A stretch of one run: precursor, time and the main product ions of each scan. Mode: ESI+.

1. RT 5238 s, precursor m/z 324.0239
HIGH, > 50 %: 264.9870 / 222.9767. MID, 10–50 %: 264.0028. LOW, ≤ 10 %: 238.9994.

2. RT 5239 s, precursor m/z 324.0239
HIGH, > 50 %: 306.3339. MID, 10–50 %: 305.2416 / 307.2997 / 288.2924 / 264.2028 / 238.1580 / 268.1739 / 239.1132 / 164.0548 / 221.1483 / 266.1009 / 247.1902 / 265.1501 / 246.2614 / 245.0974. LOW, ≤ 10 %: 301.3590 / 222.1469 / 236.1212.

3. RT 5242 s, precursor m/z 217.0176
HIGH, > 50 %: 157.0400 / 199.1370. MID, 10–50 %: 173.0391 / 155.0840 / 134.9182. LOW, ≤ 10 %: 202.1068 / 200.1929 / 147.1883.

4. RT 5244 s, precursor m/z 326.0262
HIGH, > 50 %: 308.3587. MID, 10–50 %: 266.1229 / 307.3251 / 309.3471 / 280.3395 / 267.2332 / 238.2248. LOW, ≤ 10 %: 248.2314 / 249.3139 / 251.2360 / 265.1232 / 291.3030 / 233.1917 / 244.0313 / 284.3573 / 241.1180 / 290.2920 / 183.1070.

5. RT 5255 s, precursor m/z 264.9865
HIGH, > 50 %: 222.9766 / 223.9779. MID, 10–50 %: 264.9868 / 224.9787. LOW, ≤ 10 %: 247.2417 / 221.9924.

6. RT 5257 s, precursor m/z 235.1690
HIGH, > 50 %: 192.9777. MID, 10–50 %: 217.1626 / 179.1919 / 178.1437 / 175.1259 / 207.1975. LOW, ≤ 10 %: 189.2197 / 136.1140 / 226.9334 / 113.1033.

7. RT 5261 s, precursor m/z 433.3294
HIGH, > 50 %: 98.9838 / 149.0233 / 186.9955. MID, 10–50 %: 104.9920 / 210.9501 / 208.9525 / 238.9992. LOW, ≤ 10 %: 268.9986 / 167.0306 / 231.8378 / 283.0501 / 404.3751 / 207.9549 / 244.9651 / 314.1666.

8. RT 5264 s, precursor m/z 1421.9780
HIGH, > 50 %: 1363.4934 / 1364.2144 / 884.0707 / 1403.2012 / 1337.9059 / 1348.2969 / 1373.7203 / 1362.6218 / 1403.8793. MID, 10–50 %: 1402.2207 / 650.7758 / 847.3080 / 1307.9827 / 1142.0223 / 1305.5851 / 1336.9778.

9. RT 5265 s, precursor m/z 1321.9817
HIGH, > 50 %: 1262.3282 / 1304.4701. MID, 10–50 %: 1301.5598 / 1276.2936 / 1303.4141 / 741.8274 / 1150.2197 / 1234.5310 / 1174.8376 / 1109.8826 / 1317.4058 / 1220.4115 / 956.1183 / 841.7336 / 1089.1866 / 1079.0170 / 1312.7410 / 1241.5365.

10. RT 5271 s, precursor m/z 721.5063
HIGH, > 50 %: 703.6559 / 661.4314 / 704.5797. MID, 10–50 %: 702.7355 / 679.0217 / 184.0819 / 636.4766 / 663.3870 / 597.5298 / 677.3068 / 639.4117 / 533.3875 / 574.5384 / 185.1293 / 589.6087 / 489.9484 / 466.3810 / 557.3436.

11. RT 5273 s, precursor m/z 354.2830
HIGH, > 50 %: 103.0284 / 175.0723. MID, 10–50 %: 337.3366 / 336.2864. LOW, ≤ 10 %: 296.3026.

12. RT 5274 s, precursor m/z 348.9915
HIGH, > 50 %: 331.2381. MID, 10–50 %: 340.2822 / 332.2657 / 313.2625 / 109.0770 / 221.2250 / 291.3150 / 309.0954 / 205.1221 / 267.0473 / 204.0994 / 289.7726. LOW, ≤ 10 %: 207.1780 / 163.0327 / 133.1715 / 151.1598 / 245.2733 / 209.0303.

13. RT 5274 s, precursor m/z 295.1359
HIGH, > 50 %: 179.0266 / 207.1003 / 237.0570. MID, 10–50 %: 277.2112 / 149.1327 / 109.1004 / 237.1087 / 178.9734 / 235.0370 / 235.1329 / 138.0008 / 277.1404 / 123.0804 / 142.0529 / 91.9368 / 276.7604 / 176.9726 / 152.9468.

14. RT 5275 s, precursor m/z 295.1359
HIGH, > 50 %: 277.3375. MID, 10–50 %: 237.2387 / 278.3140 / 235.2513 / 253.0669 / 179.1667 / 159.1402 / 207.1568. LOW, ≤ 10 %: 165.1464 / 238.0433 / 123.1153 / 223.1237 / 167.1263 / 219.0998 / 195.1414 / 286.8568 / 222.2172 / 149.1320.

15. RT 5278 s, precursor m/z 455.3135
HIGH, > 50 %: 437.2991. MID, 10–50 %: 438.3139 / 373.0375 / 395.3373 / 397.3207 / 370.0539 / 371.2682 / 329.2228 / 413.4534 / 325.1617 / 339.2349 / 315.2218 / 265.3217 / 195.0410. LOW, ≤ 10 %: 251.1230 / 283.2020 / 175.0533 / 209.2293.

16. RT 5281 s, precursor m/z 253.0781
HIGH, > 50 %: 235.1376 / 210.9950 / 192.9839. MID, 10–50 %: 217.2137. LOW, ≤ 10 %: 195.1610 / 138.0552 / 132.9993 / 225.2533 / 169.0198 / 207.2061 / 196.1133 / 197.1398 / 194.2037 / 83.0266.

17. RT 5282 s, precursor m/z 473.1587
HIGH, > 50 %: 417.2100 / 236.9875. MID, 10–50 %: 455.3658. LOW, ≤ 10 %: 415.2689 / 454.6556 / 195.0834 / 456.3210 / 413.3334 / 399.2444.

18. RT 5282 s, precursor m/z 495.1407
HIGH, > 50 %: 259.0648 / 439.2027. MID, 10–50 %: 383.1402.

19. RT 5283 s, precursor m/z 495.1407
HIGH, > 50 %: 259.0343 / 439.2304. MID, 10–50 %: 477.4813 / 437.4575. LOW, ≤ 10 %: 435.4313 / 413.4389 / 439.9493 / 436.7669 / 478.6652.

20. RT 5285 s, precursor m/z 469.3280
HIGH, > 50 %: 329.1950 / 451.4314. MID, 10–50 %: 409.4309 / 452.3439 / 450.5368. LOW, ≤ 10 %: 408.6885 / 395.3118 / 330.1012 / 387.1293 / 411.3384 / 381.2806 / 171.0415 / 322.3406 / 359.2028 / 384.1638 / 305.2038 / 433.3907 / 295.1818.

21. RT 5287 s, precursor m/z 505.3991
HIGH, > 50 %: 488.5060 / 497.0409 / 445.4037 / 423.3967. MID, 10–50 %: 420.2050 / 447.3714 / 417.2856 / 429.2835 / 497.7018 / 225.2586 / 387.2162 / 462.0331 / 431.3410 / 448.4273 / 239.2288 / 375.2018 / 309.1498 / 271.2201.

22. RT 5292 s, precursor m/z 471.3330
HIGH, > 50 %: 453.3799 / 411.3169 / 413.2982. MID, 10–50 %: 330.1615 / 397.4193 / 454.2129 / 385.2670 / 389.1301 / 339.2593 / 253.1523 / 386.1521 / 329.3410 / 309.1754 / 271.3346 / 427.3406 / 387.1220 / 311.1608 / 435.3694.

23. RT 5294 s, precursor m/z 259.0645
HIGH, > 50 %: 241.2104 / 217.0612 / 242.2790 / 215.1849. MID, 10–50 %: 129.0183 / 185.0154 / 157.0201 / 199.2197 / 117.0985 / 223.1728 / 216.2095 / 203.1976. LOW, ≤ 10 %: 138.0202 / 200.1076 / 154.9916.

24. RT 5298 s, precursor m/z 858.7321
HIGH, > 50 %: 184.0427. MID, 10–50 %: 840.7822 / 799.7280 / 798.6330. LOW, ≤ 10 %: 770.4734 / 730.3920 / 602.7652 / 601.6559 / 773.7902 / 673.6681 / 727.7174 / 841.7806 / 600.6743 / 800.9034 / 504.5309 / 587.5444 / 594.6229 / 773.0932.

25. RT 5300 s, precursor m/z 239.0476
HIGH, > 50 %: 221.0775 / 179.0846 / 197.0672. MID, 10–50 %: 196.0387 / 182.1716 / 193.2155 / 222.2575 / 177.0687 / 133.1341. LOW, ≤ 10 %: 163.1419 / 164.2103 / 194.9836 / 181.0363 / 137.1771 / 203.1894 / 111.1006 / 141.0670 / 149.1298.

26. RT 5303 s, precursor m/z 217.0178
HIGH, > 50 %: 157.1591 / 155.1382 / 199.2005. MID, 10–50 %: 173.1906 / 158.1673 / 111.1021 / 159.1802 / 140.1783 / 114.0713. LOW, ≤ 10 %: 174.0370 / 161.2048.

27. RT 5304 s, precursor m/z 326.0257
HIGH, > 50 %: 266.9893. MID, 10–50 %: 266.0052 / 224.9787. LOW, ≤ 10 %: 223.9781.

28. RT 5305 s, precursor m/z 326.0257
HIGH, > 50 %: 308.2547. MID, 10–50 %: 266.0862 / 309.1461 / 291.2875 / 307.3408 / 244.1158 / 267.2869 / 183.1015 / 269.1571 / 268.3005. LOW, ≤ 10 %: 294.2518 / 137.1291 / 255.2840 / 237.2107 / 233.2940 / 172.1341 / 182.2126 / 192.2362.

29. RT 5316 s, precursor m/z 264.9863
HIGH, > 50 %: 222.9766 / 223.9779. MID, 10–50 %: 264.9869 / 224.9786. LOW, ≤ 10 %: 247.2418.

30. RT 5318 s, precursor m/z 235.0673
HIGH, > 50 %: 193.0516 / 217.2594. MID, 10–50 %: 175.1350 / 177.2083 / 179.1422 / 191.0999. LOW, ≤ 10 %: 207.2010 / 73.1059 / 137.0279 / 135.0687 / 176.0485.

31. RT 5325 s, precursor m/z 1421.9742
HIGH, > 50 %: 1385.4164 / 1404.3888 / 1403.2914 / 1361.4834 / 1252.2386. MID, 10–50 %: 1383.1938 / 1164.1699 / 875.5560 / 1201.9615 / 1137.3278 / 863.7635 / 1168.8636 / 1165.0765 / 975.7411 / 1381.8239 / 938.7942 / 1147.7115 / 1399.6183.

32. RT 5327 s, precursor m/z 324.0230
HIGH, > 50 %: 306.3553. MID, 10–50 %: 305.3442 / 296.3499 / 221.2605 / 264.1575 / 282.1747 / 278.3107 / 265.2000. LOW, ≤ 10 %: 250.2882 / 287.2622 / 179.0631 / 222.2135 / 277.6926 / 279.1733 / 249.2433 / 165.1428 / 266.2477 / 167.1532.

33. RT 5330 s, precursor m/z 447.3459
HIGH, > 50 %: 289.0848 / 141.0372. MID, 10–50 %: 307.1838 / 85.1106 / 99.0540. LOW, ≤ 10 %: 148.9218.

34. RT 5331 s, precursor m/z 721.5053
HIGH, > 50 %: 184.0731. MID, 10–50 %: 185.0768. LOW, ≤ 10 %: 653.6907 / 335.1618 / 409.7382 / 455.1183 / 266.0196 / 661.4110 / 668.6225 / 399.4565 / 158.9863 / 173.8919 / 129.8551 / 605.9535 / 185.1676 / 341.8251 / 124.0648.

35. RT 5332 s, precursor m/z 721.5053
HIGH, > 50 %: 703.7836. MID, 10–50 %: 184.0144 / 661.5532 / 704.8816 / 702.9261 / 609.3778 / 581.6115 / 597.6057 / 606.8670 / 397.3884 / 533.5842 / 662.6698. LOW, ≤ 10 %: 608.4934 / 465.1628 / 657.7939 / 649.7498 / 615.4967 / 659.7318.

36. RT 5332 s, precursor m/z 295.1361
HIGH, > 50 %: 207.0991 / 179.0265. MID, 10–50 %: 277.2105 / 180.9160 / 178.9749 / 138.0015 / 235.1286 / 237.1106 / 123.0800 / 153.0933 / 128.1239.

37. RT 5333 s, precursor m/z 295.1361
HIGH, > 50 %: 277.2040. MID, 10–50 %: 235.2238 / 237.1642 / 221.1507 / 207.1378 / 253.1766. LOW, ≤ 10 %: 109.1458 / 267.1942 / 137.1104 / 259.1564 / 179.0927 / 278.3118 / 241.2211 / 167.0439 / 197.1754 / 122.1053 / 149.1736 / 249.2103.

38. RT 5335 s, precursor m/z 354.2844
HIGH, > 50 %: 103.0040 / 175.0415. MID, 10–50 %: 336.3350 / 337.3343.

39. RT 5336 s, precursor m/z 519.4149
HIGH, > 50 %: 501.5930. MID, 10–50 %: 459.4568 / 461.4616 / 445.4662 / 435.1197 / 477.7141. LOW, ≤ 10 %: 434.1975 / 253.1293 / 502.5450 / 291.3029 / 283.2672 / 491.4965 / 460.3939 / 391.7321 / 419.5153 / 413.0238 / 376.2865 / 498.7052.

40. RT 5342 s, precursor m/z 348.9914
HIGH, > 50 %: 331.2909. MID, 10–50 %: 267.0877 / 332.3629 / 123.0598 / 340.1267 / 306.2966 / 289.0874 / 195.1228 / 291.3500 / 249.0866. LOW, ≤ 10 %: 292.1924 / 169.2163 / 125.0014 / 305.1669 / 162.9299 / 295.3622 / 177.1186 / 149.0634.

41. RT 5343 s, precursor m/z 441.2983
HIGH, > 50 %: 423.5005 / 381.3152. MID, 10–50 %: 309.3356 / 383.2931 / 315.1872 / 405.4116 / 356.1263 / 367.2724 / 283.2750 / 395.4059 / 217.1438 / 359.4293 / 353.3002 / 259.1382 / 237.0627 / 179.1112 / 301.2873 / 251.0882.

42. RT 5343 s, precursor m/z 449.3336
HIGH, > 50 %: 149.0225 / 150.0253 / 431.3802 / 178.9235. MID, 10–50 %: 147.8843 / 371.0747 / 232.8873 / 155.0382 / 393.9370 / 425.9052.

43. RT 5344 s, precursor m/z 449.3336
HIGH, > 50 %: 431.5128 / 291.1587 / 141.0390. MID, 10–50 %: 389.3268 / 290.2608 / 309.2860 / 367.2254 / 308.3323 / 405.4941 / 289.2608 / 432.3936 / 413.4191 / 85.1182 / 364.2037 / 440.7455. LOW, ≤ 10 %: 143.1895 / 377.1062 / 391.3619.

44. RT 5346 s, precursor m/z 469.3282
HIGH, > 50 %: 329.2332. MID, 10–50 %: 451.5113 / 409.3971 / 452.4848 / 450.8469. LOW, ≤ 10 %: 411.2719 / 387.2355 / 330.2571 / 381.3682 / 395.4074 / 170.9530 / 255.2460 / 337.2987 / 239.2677 / 191.0514.

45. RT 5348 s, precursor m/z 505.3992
HIGH, > 50 %: 487.4789. MID, 10–50 %: 496.8061 / 488.4795 / 445.4635 / 497.5937 / 423.1916 / 431.4296 / 417.4509. LOW, ≤ 10 %: 421.0538 / 469.5195 / 420.2745 / 403.3850 / 459.5040 / 227.1656 / 447.4210 / 443.6829 / 223.1726 / 125.0698.

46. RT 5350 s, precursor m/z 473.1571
HIGH, > 50 %: 417.2193 / 195.0356 / 361.1566. MID, 10–50 %: 237.0821 / 305.0936 / 116.9680. LOW, ≤ 10 %: 239.2498 / 319.1148 / 218.7968 / 260.1591 / 141.9949 / 100.0364 / 250.3154 / 277.8104 / 94.0717.

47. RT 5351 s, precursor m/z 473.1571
HIGH, > 50 %: 417.2466 / 237.0526. MID, 10–50 %: 455.5093 / 413.3788. LOW, ≤ 10 %: 415.2205 / 388.1663 / 456.3575 / 443.6966 / 194.9284 / 102.9996.

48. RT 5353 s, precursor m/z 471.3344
HIGH, > 50 %: 453.5013 / 411.2718 / 386.2234. MID, 10–50 %: 454.4597 / 413.3676 / 271.2751 / 301.1798 / 270.3128 / 309.2498 / 353.2993 / 463.0881 / 329.2562 / 289.1973 / 399.4242 / 277.2401 / 330.2987 / 339.2111 / 389.2711.

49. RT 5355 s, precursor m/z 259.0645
HIGH, > 50 %: 217.0014 / 241.2781 / 242.2151. MID, 10–50 %: 240.1052 / 199.2165 / 185.0241 / 201.1897 / 157.0285 / 174.0554 / 214.1804 / 231.1257 / 161.1264 / 177.1926 / 173.1009 / 97.0258 / 99.1249. LOW, ≤ 10 %: 203.0396 / 200.2081.

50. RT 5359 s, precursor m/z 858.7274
HIGH, > 50 %: 183.9435. MID, 10–50 %: 840.8291 / 601.6895 / 573.4681 / 799.6935. LOW, ≤ 10 %: 797.3107 / 798.7210 / 841.6297 / 804.9814 / 551.6132 / 579.6314 / 773.4653 / 776.6219 / 455.4451 / 602.6385.

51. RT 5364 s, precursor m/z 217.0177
HIGH, > 50 %: 199.2396 / 157.0582 / 173.1198. MID, 10–50 %: 155.1605 / 161.1443. LOW, ≤ 10 %: 111.0364 / 129.0513 / 172.1620 / 160.0579 / 183.1154 / 114.9466 / 171.1334 / 147.0813 / 175.9527 / 140.0333.

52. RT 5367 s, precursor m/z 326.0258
HIGH, > 50 %: 308.2649 / 266.0814. MID, 10–50 %: 307.2589 / 309.3204 / 268.2504 / 267.2812 / 291.3083 / 284.2586 / 109.0790 / 290.2431 / 241.1501 / 183.0939 / 265.2211. LOW, ≤ 10 %: 296.3426 / 272.7759 / 156.0144 / 280.3316 / 168.0643.

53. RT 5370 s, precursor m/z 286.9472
HIGH, > 50 %: 104.9920. MID, 10–50 %: 177.0674. LOW, ≤ 10 %: 205.0438 / 224.9647.

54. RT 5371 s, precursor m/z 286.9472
HIGH, > 50 %: 269.2328 / 104.9995 / 270.2581 / 228.9917 / 245.1091. MID, 10–50 %: 227.1612 / 243.1876 / 182.9987 / 177.1364 / 225.2444 / 217.0732 / 187.1278 / 205.1345 / 184.0235 / 211.2478 / 228.0374 / 199.1415 / 137.1110.

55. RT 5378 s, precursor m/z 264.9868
HIGH, > 50 %: 222.9768 / 264.9869 / 223.9781. MID, 10–50 %: 224.9790 / 247.2421. LOW, ≤ 10 %: 221.9927.

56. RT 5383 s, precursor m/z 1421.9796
HIGH, > 50 %: 1405.3147 / 1403.1886. MID, 10–50 %: 1109.3358 / 860.7389 / 1347.0664 / 1397.6057 / 1361.6500 / 1365.8146 / 1074.3811 / 656.8379 / 1137.7281 / 845.4022 / 1333.1691 / 1368.3330 / 1404.6469 / 1418.9996 / 820.8042 / 821.8192.

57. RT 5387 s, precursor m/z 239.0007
HIGH, > 50 %: 197.0408 / 196.0393 / 179.0268 / 238.9999. MID, 10–50 %: 116.9678 / 138.0003 / 180.9949 / 195.0359 / 162.0004 / 182.1541 / 117.9711. LOW, ≤ 10 %: 222.1846 / 221.2015 / 124.1119 / 134.9786 / 156.0111.

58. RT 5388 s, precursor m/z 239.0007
HIGH, > 50 %: 221.2419 / 197.1040 / 178.9787. MID, 10–50 %: 196.1351 / 195.1201 / 133.0670 / 222.2362 / 181.1408. LOW, ≤ 10 %: 177.1200 / 193.1583 / 203.1628 / 182.2069 / 139.1142 / 125.1157 / 143.0253 / 155.0639 / 124.0805 / 165.1407.

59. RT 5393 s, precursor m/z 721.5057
HIGH, > 50 %: 703.7300 / 184.0881. MID, 10–50 %: 661.4869 / 702.7405 / 685.6558 / 663.6960 / 648.0121 / 579.6332 / 704.5717 / 505.2646 / 636.4040 / 691.8328 / 397.2726 / 537.3276 / 595.5795 / 658.3414 / 662.5729 / 479.4728.

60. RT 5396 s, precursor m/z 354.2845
HIGH, > 50 %: 102.9521 / 175.0636. MID, 10–50 %: 337.2760 / 336.2542. LOW, ≤ 10 %: 269.0137.

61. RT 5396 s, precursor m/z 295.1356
HIGH, > 50 %: 179.0266 / 277.2112 / 178.9737 / 180.9164 / 109.1011 / 277.1626 / 138.0007 / 207.0981 / 237.0597. MID, 10–50 %: 207.1175 / 285.1784 / 123.0794 / 284.9524 / 115.8599 / 123.8722.

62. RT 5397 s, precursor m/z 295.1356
HIGH, > 50 %: 277.1675. MID, 10–50 %: 235.0693 / 278.0874 / 259.3030. LOW, ≤ 10 %: 267.1661 / 137.1143 / 249.2803 / 179.0224 / 237.2206 / 122.9830 / 238.1366 / 206.9136 / 159.1044 / 177.0803 / 223.2760 / 211.1792 / 221.1757 / 148.9947.

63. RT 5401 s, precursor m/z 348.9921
HIGH, > 50 %: 331.2573. MID, 10–50 %: 289.1794 / 340.4109 / 123.0429 / 267.0582. LOW, ≤ 10 %: 249.2256 / 313.3063 / 271.1154 / 291.1781 / 187.0999 / 83.1138 / 288.1219 / 89.0281 / 167.1747 / 247.0982 / 260.1055 / 113.1419 / 109.1416.

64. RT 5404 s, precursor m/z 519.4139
HIGH, > 50 %: 501.6065. MID, 10–50 %: 459.3415 / 437.2784 / 445.4120 / 461.2979 / 414.4807 / 429.4512 / 403.4655. LOW, ≤ 10 %: 460.4971 / 329.3737 / 502.4610 / 151.0721 / 510.4450 / 265.1214 / 259.1183 / 435.2539 / 431.4972 / 223.1438.

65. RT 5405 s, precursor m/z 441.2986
HIGH, > 50 %: 423.4094 / 381.3257. MID, 10–50 %: 424.4666 / 359.0739 / 367.2690 / 253.1717 / 315.1888 / 259.1956 / 409.4345 / 311.1815 / 283.2923 / 325.1497 / 399.2561 / 269.1989 / 363.3174 / 357.3450 / 353.3493 / 356.1390.

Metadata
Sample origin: Homo sapiens
Mass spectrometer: LTQ Orbitrap Velos
Preparation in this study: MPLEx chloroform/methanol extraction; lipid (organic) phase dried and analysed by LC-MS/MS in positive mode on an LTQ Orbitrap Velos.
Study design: Human Calu-3 2B4 lung cells were mock-treated or infected with MERS-CoV variants (icMERS, RFP-reporter, and deletion mutants delta16, delta35, delta4b) and sampled over a time course. Lipid extracts were analysed to study the host lipidome response to infection.
Sample: material: Calu-3 2B4 cells; treatment: mock infection; time: 24 hours; method: lipidomics, positive mode
Data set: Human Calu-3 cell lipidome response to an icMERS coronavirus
